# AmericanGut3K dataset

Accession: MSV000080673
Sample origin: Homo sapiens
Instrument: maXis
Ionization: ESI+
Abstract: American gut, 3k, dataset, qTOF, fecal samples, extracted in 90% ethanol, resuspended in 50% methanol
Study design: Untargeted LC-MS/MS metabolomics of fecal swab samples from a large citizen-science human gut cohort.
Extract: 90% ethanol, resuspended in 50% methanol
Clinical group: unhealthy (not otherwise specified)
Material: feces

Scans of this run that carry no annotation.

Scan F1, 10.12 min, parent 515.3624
mass: [85.099, 190.865, 190.900, 195.929, 282.807, 334.252, 381.798, 409.326, 428.856, 469.301, 512.383, 513.378, 513.522, 515.358]
I: [69, 48, 96, 54, 58, 52, 65, 73, 52, 48, 65, 85, 62, 1000]

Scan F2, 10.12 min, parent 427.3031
mass: [87.109, 90.975, 117.067, 267.066, 328.241, 371.065, 374.937, 390.224, 393.870, 425.199, 427.302]
I: [83, 142, 99, 53, 76, 89, 70, 73, 119, 86, 1000]

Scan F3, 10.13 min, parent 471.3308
mass: [95.085, 187.039, 203.215, 207.008, 221.131, 273.213, 336.796, 344.164, 386.943, 409.185, 468.361, 468.537, 469.484, 471.328]
I: [43, 54, 41, 41, 52, 39, 41, 46, 38, 46, 45, 70, 50, 1000]

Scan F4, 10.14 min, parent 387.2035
mass: [118.087, 132.841, 140.962, 222.144, 284.206, 341.186, 342.197, 385.221, 385.255, 385.285]
I: [360, 232, 248, 128, 184, 128, 152, 368, 1000, 344]

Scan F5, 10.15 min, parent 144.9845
mass: [103.956, 121.965, 123.968, 131.959, 144.981]
I: [32, 1000, 26, 192, 441]

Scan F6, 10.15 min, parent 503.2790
mass: [80.945, 164.109, 178.980, 294.170, 311.295, 312.334, 339.101, 399.244, 400.241, 401.970, 445.241, 457.262, 501.343, 503.280]
I: [57, 67, 57, 89, 69, 69, 92, 77, 69, 67, 57, 109, 79, 1000]

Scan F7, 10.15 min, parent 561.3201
mass: [97.105, 118.087, 125.093, 245.152, 282.285, 393.224, 435.993, 451.299, 479.330, 515.324, 541.388, 559.381, 559.514, 561.326]
I: [65, 110, 67, 62, 56, 56, 71, 58, 110, 166, 58, 1000, 260, 938]

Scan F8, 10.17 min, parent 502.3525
mass: [99.080, 126.135, 165.933, 207.018, 253.034, 297.064, 311.240, 342.090, 415.341, 457.289, 473.183, 500.405, 502.346]
I: [535, 396, 517, 345, 379, 345, 448, 431, 466, 552, 396, 535, 1000]

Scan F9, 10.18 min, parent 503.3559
mass: [85.103, 95.087, 205.000, 271.121, 280.078, 316.686, 336.984, 344.084, 354.825, 457.287, 471.147, 500.969, 501.343, 503.350]
I: [276, 543, 410, 286, 267, 295, 343, 295, 372, 743, 305, 286, 1000, 352]

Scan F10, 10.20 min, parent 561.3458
mass: [150.991, 224.964, 261.181, 457.269, 462.676, 479.137, 494.235, 515.320, 516.321, 558.404, 558.556, 559.227, 559.382, 559.519]
I: [83, 78, 75, 116, 83, 78, 75, 193, 120, 87, 75, 80, 1000, 184]

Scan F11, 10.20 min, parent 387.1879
mass: [80.946, 122.060, 177.112, 218.912, 338.339, 341.192, 346.153, 349.256, 359.211, 371.214, 385.255, 385.293]
I: [318, 492, 492, 349, 254, 905, 397, 683, 286, 254, 1000, 604]

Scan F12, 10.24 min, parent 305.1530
mass: [116.990, 161.072, 244.892, 269.089, 288.188, 303.189]
I: [926, 1000, 778, 741, 778, 704]
